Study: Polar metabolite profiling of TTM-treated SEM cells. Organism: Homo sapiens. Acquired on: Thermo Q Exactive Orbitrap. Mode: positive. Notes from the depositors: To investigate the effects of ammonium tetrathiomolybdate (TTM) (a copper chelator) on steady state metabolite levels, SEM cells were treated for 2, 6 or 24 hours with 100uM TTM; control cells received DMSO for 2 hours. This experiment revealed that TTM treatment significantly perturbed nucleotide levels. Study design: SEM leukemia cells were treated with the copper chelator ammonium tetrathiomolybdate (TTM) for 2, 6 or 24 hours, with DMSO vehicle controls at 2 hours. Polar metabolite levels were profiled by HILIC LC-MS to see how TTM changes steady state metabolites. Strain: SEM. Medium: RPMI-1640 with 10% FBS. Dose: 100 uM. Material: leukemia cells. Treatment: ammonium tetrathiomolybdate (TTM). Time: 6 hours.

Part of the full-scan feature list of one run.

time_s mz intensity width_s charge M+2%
413 278.124 1.6e6 15 1 -
413 277.137 1.1e6 14 - -
417 74.097 3.4e6 46 - -
418 213.088 1.1e7 17 1 -
418 202.119 2.3e6 35 1 -
418 155.046 1.5e6 25 1 -
419 169.098 2.6e6 15 1 -
420 229.082 3.3e6 18 1 -
425 116.071 2.2e8 18 1 -
425 122.085 2.2e7 18 - -
425 117.074 1.3e7 20 1 -
425 70.065 5.0e6 18 1 -
427 241.155 1.2e6 18 1 -
428 231.109 2.9e6 14 1 -
430 288.120 3.2e6 17 1 -
432 173.056 2.0e7 18 1 1
433 158.154 4.5e6 115 1 -
433 113.108 2.7e6 173 - -
433 186.088 1.7e6 23 - -
434 247.093 8.8e6 20 1 -
435 230.078 4.9e6 23 1 -
437 206.103 1.4e6 20 1 -
439 290.088 2.5e6 22 1 -
440 136.076 2.3e6 16 1 -
441 192.109 1.1e7 15 - -
441 187.072 8.5e6 22 1 -
441 182.082 7.8e6 16 1 -
441 145.100 2.5e6 16 - -
441 174.085 2.4e6 16 - -
441 371.124 2.1e6 14 1 -
441 165.055 2.1e6 16 1 -
441 218.086 1.4e6 14 - -
442 169.061 2.2e6 28 1 -
442 337.153 1.2e6 21 1 -
443 257.077 1.6e6 15 - -
445 217.082 1.5e7 17 - -
445 260.077 2.1e6 26 - -
448 171.077 1.3e7 15 1 -
448 150.077 6.1e6 31 1 -
448 153.066 4.9e6 15 1 -
448 294.083 2.0e6 21 1 -
449 189.088 6.9e7 15 1 1
449 233.114 2.2e6 24 - -
451 191.103 1.5e6 29 - -
453 122.082 1.0e6 15 - -
454 162.113 2.4e7 15 1 1
454 227.103 1.6e6 17 1 -
456 274.104 1.3e7 20 1 -
456 255.098 1.5e6 30 1 -
456 225.088 1.3e6 17 - -
457 146.118 1.5e7 14 1 -
457 201.088 9.3e6 23 1 -
457 204.087 5.0e6 55 1 -
457 229.082 4.1e6 20 1 -
457 246.109 2.8e6 15 1 -
457 230.114 2.3e6 21 1 -
457 236.077 1.4e6 18 - -
458 226.072 1.2e6 39 - -
461 278.088 2.3e6 47 1 -
465 316.103 3.5e6 36 1 -
466 243.098 1.6e7 17 1 -
466 249.109 5.2e6 14 1 -
466 261.109 2.9e6 24 1 -
466 175.108 1.3e6 14 - -
468 199.108 2.8e6 14 1 -
468 224.077 1.5e6 14 - -
469 422.033 1.2e6 20 - -
472 166.054 2.0e7 10 1 -
473 225.049 4.7e6 10 1 -
475 139.051 3.5e6 9 - -
477 172.068 6.1e6 20 - -
477 243.048 1.1e6 21 - -
477 88.112 1.1e6 109 - -
478 139.051 4.3e6 15 - -
478 149.027 2.4e6 21 - -
478 203.059 1.1e6 21 - -
480 203.067 2.7e8 17 1 1
480 109.040 1.9e6 17 - -
481 185.056 1.0e8 17 1 1
481 167.046 4.4e7 17 1 -
481 137.035 3.0e7 17 1 -
481 155.046 1.3e7 18 1 2
481 121.040 5.0e6 18 1 -
481 199.072 2.4e6 21 - -
481 149.035 1.8e6 17 - -
481 347.090 1.8e6 21 1 -
481 204.064 1.6e6 18 - -
481 128.035 1.5e6 17 - -
481 188.104 1.0e6 28 - -
483 160.061 6.0e6 13 - -
483 186.040 1.9e6 29 - -
483 123.056 1.9e6 25 - -
483 271.093 1.4e6 22 - -
483 258.098 1.4e6 38 - -
484 178.072 9.3e6 13 1 -
484 162.077 8.6e6 28 1 -
484 247.058 7.0e6 11 1 -
484 142.050 3.5e6 18 1 -
484 144.066 1.9e6 43 - -
485 184.061 1.1e7 79 1 -
485 272.077 2.3e6 39 1 -
485 286.093 2.3e6 23 1 -
485 174.077 2.1e6 22 - -
485 346.114 2.0e6 29 1 -
485 236.077 1.8e6 22 - -
485 248.077 1.7e6 23 - -
485 202.072 1.6e6 89 - -
485 291.119 1.6e6 30 - -
485 334.114 1.4e6 64 - -
485 303.119 1.3e6 22 - -
485 315.119 1.3e6 16 - -
486 392.120 8.0e6 33 1 -
486 298.094 5.9e6 17 1 -
486 314.054 5.3e6 5 - -
486 111.092 5.0e6 189 1 -
486 293.099 4.8e6 16 1 -
486 171.113 4.0e6 87 1 -
486 332.065 3.8e6 5 - -
486 252.108 3.7e6 66 1 -
486 323.013 3.3e6 14 1 -
486 232.082 3.2e6 57 1 -
486 292.103 2.9e6 75 - -
486 273.109 2.5e6 23 1 -
486 182.082 2.4e6 16 - -
486 104.071 2.4e6 33 - -
486 319.006 2.3e6 16 1 -
486 172.061 1.9e6 36 - -
486 297.098 1.5e6 15 - -
486 297.028 1.4e6 5 - -
486 213.099 1.2e6 113 - -
486 326.089 1.2e6 20 - -
486 373.125 1.2e6 22 - -
486 342.049 1.2e6 7 - -
486 306.119 1.1e6 57 - -
486 337.020 1.1e6 11 - -
487 217.082 1.7e7 16 1 -
487 156.030 7.0e6 23 1 -
487 214.072 4.9e6 33 1 -
487 262.093 3.3e6 30 1 -
487 192.109 3.2e6 16 - -
487 191.067 3.2e6 23 1 -
487 244.082 2.8e6 34 - -
487 143.046 2.4e6 11 - -
487 130.050 1.9e6 31 - -
488 235.093 1.7e6 22 - -
489 320.098 8.8e6 15 1 -
489 209.085 1.0e6 32 - -
491 190.072 9.7e6 33 1 -
491 234.098 8.0e6 34 1 -
491 303.050 1.9e6 28 - -
491 280.103 1.3e6 62 - -
491 115.123 1.2e6 227 - -
492 216.087 1.8e6 31 - -
492 257.077 1.0e6 34 - -
494 158.093 1.3e6 25 - -
495 264.108 3.4e6 54 1 -
495 257.114 2.0e6 16 - -
495 276.108 1.9e6 26 - -
495 257.066 1.5e6 16 - -
495 302.088 1.2e6 33 - -
496 212.056 6.3e6 14 1 -
496 713.069 1.3e6 7 - -
496 711.072 1.2e6 7 - -
500 223.093 2.0e6 17 - -
500 294.119 1.8e6 38 - -
500 206.103 1.5e6 22 - -
501 219.098 7.4e7 14 1 1
501 208.082 1.2e7 43 - -
501 238.093 1.0e7 29 1 -
501 252.145 2.5e6 15 1 -
501 274.093 2.2e6 22 1 -
501 183.077 1.7e6 18 - -
501 259.093 1.3e6 33 - -
501 184.181 1.1e6 189 - -
502 201.088 5.4e6 18 1 -
502 304.103 2.0e6 47 1 -
502 322.114 1.6e6 67 - -
503 220.082 5.4e6 45 1 -
503 256.082 3.3e6 15 1 -
504 260.088 1.3e6 16 - -
509 266.088 2.0e6 22 1 -
510 122.097 2.6e6 191 - -
515 120.066 1.3e7 17 1 -
515 74.060 1.1e6 16 - -
516 233.077 6.5e6 16 1 -
516 74.097 6.1e6 95 - -
516 125.076 3.6e6 16 - -
516 192.087 3.0e6 49 1 -
516 215.067 1.7e6 16 - -
517 441.164 2.2e7 13 1 3
518 114.055 2.6e6 14 - -
519 258.111 2.6e8 13 1 1
519 132.066 9.6e7 13 1 1
519 390.061 5.8e6 20 1 4
519 104.107 2.6e6 13 - -
519 200.056 1.8e6 16 - -
519 277.103 1.8e6 21 1 -
519 184.074 1.5e6 13 - -
519 395.016 1.1e6 25 - -
520 132.077 2.5e7 13 1 -
520 86.060 4.5e6 14 1 -
520 358.116 1.5e6 13 1 -
523 222.098 1.1e7 17 1 -
524 282.119 4.4e6 28 1 -
524 350.109 1.2e6 38 - -
525 90.055 6.9e6 13 1 -
525 242.067 1.4e6 36 - -
525 129.066 1.1e6 14 - -
526 333.087 3.7e7 38 1 4
526 268.103 8.1e6 21 1 -
526 247.093 4.7e6 16 1 -
526 250.093 4.4e6 33 - -
526 336.091 4.0e6 33 1 -
526 408.115 2.0e6 22 1 -
526 94.062 1.5e6 12 - -
526 170.045 1.4e6 62 - -
527 218.114 3.8e6 30 - -
527 155.046 3.2e6 12 1 -
527 173.056 2.2e6 14 1 -
531 355.069 2.5e6 63 - -
532 170.058 6.8e6 25 1 -
532 265.104 1.2e6 35 - -
533 348.071 2.9e6 12 1 -
533 228.111 2.0e6 14 - -
538 120.066 1.3e7 15 1 -
538 664.118 8.5e6 14 1 6
538 146.093 7.5e6 13 1 -
538 312.093 2.3e6 33 - -
538 201.051 1.7e6 14 1 -
539 123.056 1.5e6 21 - -
539 219.062 1.3e6 12 - -
541 101.071 2.3e6 8 1 -
542 147.077 1.6e8 8 1 1
542 130.050 1.3e8 15 1 1
542 126.022 1.7e7 15 1 4
542 171.077 3.1e6 17 1 -
542 102.128 1.6e6 469 - -
543 84.045 8.4e6 16 1 -
543 131.054 6.7e6 15 1 -
543 205.130 1.5e6 15 - -
543 148.074 1.3e6 15 - -
543 169.059 1.1e6 16 - -
549 249.109 6.0e6 21 - -
549 139.123 5.2e6 29 - -
549 87.056 1.1e6 13 - -
550 133.061 1.1e7 13 1 -
550 342.104 1.3e6 15 1 -
552 263.088 3.5e6 14 - -
553 190.072 2.5e6 14 1 -
554 74.097 7.2e6 48 - -
555 90.055 3.0e6 13 1 -
557 233.077 2.4e6 17 - -
562 104.071 1.3e6 23 - -
564 290.099 6.5e6 13 1 -
564 118.087 4.1e6 28 - -
564 298.114 3.2e6 23 - -
564 200.056 2.1e6 70 - -
565 192.087 5.8e6 28 1 -
568 136.061 3.1e6 5 - -
568 76.040 2.4e6 7 - -
568 148.054 1.2e6 9 - -
569 162.077 3.1e7 18 1 1
569 84.045 1.3e7 7 1 -
569 102.055 1.1e7 12 1 -
569 180.087 8.1e6 17 1 -
569 165.088 7.0e6 36 - -
569 106.050 6.2e6 18 - -
569 144.066 5.2e6 17 1 -
569 156.077 4.7e6 50 - -
569 131.054 4.0e6 6 - -
569 216.064 2.8e6 10 - -
569 252.108 2.1e6 29 - -
569 118.079 1.2e6 38 - -
569 136.064 1.1e6 8 - -
570 148.061 2.5e8 12 1 1
570 212.096 1.7e7 51 - -
570 74.097 8.0e6 7 - -
570 154.075 3.4e6 13 - -
570 149.058 1.1e6 10 - -
572 270.149 3.4e6 58 1 7
572 340.029 1.1e6 15 - -
573 262.051 1.3e7 40 - -
573 399.145 1.2e7 15 1 4
573 206.056 2.5e6 32 - -
573 184.065 1.7e6 38 - -
575 367.140 1.1e7 12 1 -
577 74.097 5.9e6 12 - -
577 104.107 3.6e6 5 - -
577 125.000 1.7e6 38 - -
577 118.050 1.2e6 21 - -
579 176.104 1.7e6 14 1 -
579 159.077 1.7e6 13 - -
582 688.137 3.9e6 18 1 11
583 136.061 2.5e7 17 1 1
583 134.045 2.2e6 12 - -
584 505.071 5.6e7 16 1 8
584 508.075 6.2e6 16 1 9
584 90.055 1.9e6 17 - -
584 176.056 1.7e6 14 1 -
584 184.067 1.6e6 40 - -
584 306.076 1.2e6 15 1 -
585 527.053 1.8e6 20 1 -
587 328.124 3.7e6 28 1 -
587 102.055 3.0e6 9 - -
588 184.074 2.7e8 40 1 1
588 178.071 2.3e6 17 - -
588 194.067 1.2e6 18 - -
588 398.083 1.2e6 13 - -
590 220.082 4.1e6 22 1 -
590 106.050 1.6e6 8 - -
591 104.107 3.8e7 8 - -
591 74.097 5.4e6 7 - -
591 184.082 2.3e6 37 - -
591 275.088 1.4e6 12 - -
592 242.127 2.0e6 38 - -
592 122.097 2.0e6 323 - -
593 428.038 5.9e6 17 - -
593 250.093 5.6e6 13 1 -
599 139.123 3.7e6 165 - -
599 205.082 3.3e6 15 1 -
599 105.111 2.6e6 31 - -
599 204.087 1.5e6 27 1 17
600 74.097 5.6e6 12 - -
600 166.064 1.2e6 14 - -
601 104.107 4.6e7 12 1 -
602 166.071 1.7e8 22 1 1
602 120.066 6.0e6 23 1 -
602 608.091 3.8e6 15 1 -
605 118.087 3.2e6 159 - -
616 230.066 4.6e6 50 1 -
617 114.092 1.4e6 57 - -
617 217.082 1.1e6 14 1 -
618 254.088 5.9e6 57 - -
618 284.098 5.1e6 16 1 -
621 238.093 7.6e6 25 1 -
622 314.109 5.7e6 22 1 -
622 131.118 1.7e6 35 1 -
623 293.099 1.3e6 61 - -
625 263.124 4.1e6 12 1 -
631 275.088 1.2e6 23 - -
633 236.077 9.0e6 16 1 2
636 272.077 3.3e6 14 1 -
636 266.088 3.2e6 52 1 -
636 308.098 1.5e6 46 - -
636 338.109 1.4e6 34 1 -
638 224.077 4.1e6 75 1 -
640 278.088 1.7e6 47 1 -
642 508.005 3.8e7 16 1 3
642 529.989 1.9e6 21 1 -
647 136.062 1.7e6 48 1 -
651 206.067 7.3e6 20 1 -
651 358.135 3.0e6 14 1 4
651 197.093 1.9e6 32 1 -
651 261.072 1.1e6 24 - -
652 330.104 3.3e6 14 1 5
652 405.010 2.5e6 15 1 -
652 584.091 1.4e6 14 1 -
652 277.056 1.3e6 14 - -
652 428.038 1.0e6 34 - -
653 335.059 2.4e6 14 1 -
654 210.061 3.4e6 12 1 -
654 368.120 2.1e6 32 1 -
655 342.140 1.2e6 22 1 -
658 180.051 2.1e6 12 - -
658 294.083 1.3e6 28 1 -
658 291.130 1.1e6 13 1 -
661 191.067 1.4e6 15 - -
666 258.061 1.3e6 29 1 -
667 264.072 1.6e7 12 1 2
672 169.098 3.7e6 41 - -
672 139.087 1.1e6 30 - -
673 305.099 1.7e6 14 1 -
673 365.070 1.5e6 13 1 -
673 251.088 1.4e6 21 1 -
674 360.114 1.8e6 15 1 -
674 388.146 1.7e6 15 1 -
674 307.067 1.1e6 16 1 -
681 260.041 1.2e6 12 - -
689 74.097 7.1e6 94 - -
694 278.088 1.2e7 13 1 2
705 484.977 4.0e6 19 1 4
707 502.004 2.4e6 19 1 -
710 74.097 8.0e6 22 - -
710 117.114 1.4e6 55 1 -
711 180.087 6.2e6 79 1 -
711 215.017 1.4e6 11 - -
713 162.077 5.7e6 80 1 -
713 210.061 1.0e6 12 - -
720 213.088 1.0e6 43 - -
721 199.108 5.7e6 48 1 -
721 250.056 2.2e6 14 1 -
722 483.993 2.5e6 20 1 -
744 74.097 8.9e6 20 - -
763 139.123 2.7e6 89 - -
763 524.000 2.3e6 21 1 4
771 74.097 9.1e6 26 - -
778 229.119 1.6e6 33 - -
788 155.082 2.7e6 48 - -
813 74.097 1.0e7 30 - -
813 215.103 2.3e6 37 1 -
